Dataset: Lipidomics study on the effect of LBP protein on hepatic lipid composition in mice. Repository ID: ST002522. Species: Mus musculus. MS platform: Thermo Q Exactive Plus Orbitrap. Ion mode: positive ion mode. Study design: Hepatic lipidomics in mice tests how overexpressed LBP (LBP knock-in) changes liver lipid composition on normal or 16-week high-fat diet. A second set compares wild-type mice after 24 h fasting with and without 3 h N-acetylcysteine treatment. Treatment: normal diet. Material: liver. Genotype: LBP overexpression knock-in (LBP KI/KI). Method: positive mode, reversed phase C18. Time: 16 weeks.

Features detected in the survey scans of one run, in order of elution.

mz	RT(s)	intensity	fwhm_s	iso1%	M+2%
976.836	1012	1.0e6	5	74	-
313.238	1012	5.2e5	12	-	-
330.265	1012	3.2e5	12	-	-
774.882	1013	1.0e6	4	-	-
281.249	1013	4.7e5	335	-	-
764.577	1013	4.6e5	12	-	-
750.562	1013	3.7e5	10	-	-
291.197	1013	2.9e5	12	-	-
317.146	1013	1.8e5	10	-	-
1574.434	1014	1.2e6	4	-	-
947.750	1014	7.2e5	4	66	-
1010.916	1014	5.6e5	6	65	-
996.900	1014	3.9e5	8	99	-
438.381	1014	2.9e5	11	-	-
249.186	1014	2.5e5	11	-	-
285.207	1014	2.5e5	11	-	-
536.168	1014	2.0e5	10	-	-
295.958	1014	2.0e5	10	-	-
215.129	1014	1.9e5	10	-	-
490.376	1014	1.9e5	10	-	-
516.428	1014	1.8e5	10	-	-
329.233	1014	1.7e5	11	-	-
233.191	1014	1.7e5	10	-	-
968.858	1014	1.7e5	8	-	-
277.911	1014	1.6e5	10	-	-
278.221	1014	1.4e5	8	-	-
1022.916	1014	1.4e5	7	-	-
540.449	1014	1.4e5	10	-	-
295.264	1014	1.4e5	8	-	-
297.207	1014	1.4e5	8	-	-
275.119	1014	1.4e5	8	-	-
488.361	1014	1.3e5	8	-	-
388.256	1014	1.3e5	8	-	-
213.149	1014	1.1e5	10	-	-
381.317	1014	9.7e4	7	-	-
883.717	1016	7.6e5	6	59	-
293.212	1016	5.2e5	466	-	-
217.196	1016	2.3e5	12	-	-
215.694	1016	1.9e5	6	-	-
283.264	1016	1.8e5	8	-	-
327.218	1016	1.8e5	10	-	-
285.244	1016	1.7e5	10	-	-
935.740	1016	1.6e5	6	-	-
257.139	1016	1.5e5	10	-	-
483.370	1016	1.5e5	10	-	-
500.397	1016	1.4e5	7	-	-
209.154	1016	1.4e5	10	-	-
489.400	1016	1.4e5	8	-	-
274.166	1016	1.3e5	7	-	-
304.896	1016	1.2e5	6	-	-
919.776	1017	1.1e6	7	59	19
369.353	1017	8.3e5	7	-	-
909.734	1017	6.1e5	6	46	-
227.201	1017	1.7e5	10	-	-
832.779	1017	1.5e5	6	-	-
207.139	1017	1.4e5	8	-	-
253.181	1017	1.3e5	8	-	-
239.129	1017	1.1e5	8	-	-
957.792	1019	1.6e6	10	63	25
885.789	1019	6.4e5	10	-	-
980.863	1019	5.0e5	11	69	-
255.233	1019	3.1e5	11	-	-
983.807	1019	2.6e5	8	-	-
226.952	1019	2.6e5	10	-	-
460.365	1019	2.0e5	8	-	-
309.243	1019	1.8e5	11	-	-
242.122	1019	1.8e5	10	-	-
328.249	1019	1.8e5	8	-	-
803.698	1020	3.7e5	8	-	-
342.310	1020	2.6e5	12	-	-
269.227	1021	1.2e6	4	-	-
391.286	1021	1.1e6	411	24	-
979.854	1021	4.3e5	12	-	-
685.207	1021	3.7e5	12	-	-
934.829	1021	3.0e5	6	-	-
390.323	1021	2.0e5	11	-	-
275.202	1021	2.0e5	11	-	-
1741.533	1023	1.7e6	7	-	-
263.238	1023	7.1e5	110	-	-
225.702	1024	1.6e6	6	-	-
300.145	1024	1.2e6	14	-	-
274.275	1024	1.1e6	7	-	-
225.708	1025	1.3e6	5	-	-
251.202	1025	1.2e6	139	-	-
228.106	1026	1.4e6	19	-	-
235.207	1026	7.9e5	22	-	-
279.233	1028	1.3e6	595	-	-
933.792	1028	1.3e6	5	-	-
822.757	1030	6.7e5	9	-	-
797.746	1030	5.5e5	9	-	-
358.369	1030	2.6e5	9	-	-
611.187	1031	6.3e5	10	-	-
959.807	1031	6.0e5	7	-	-
684.206	1031	5.9e5	10	-	-
1703.517	1031	5.2e5	5	74	-
887.688	1031	4.3e5	5	-	-
255.233	1031	3.1e5	9	-	-
516.428	1031	2.8e5	7	-	-
490.376	1031	2.5e5	8	-	-
213.113	1031	2.3e5	8	-	-
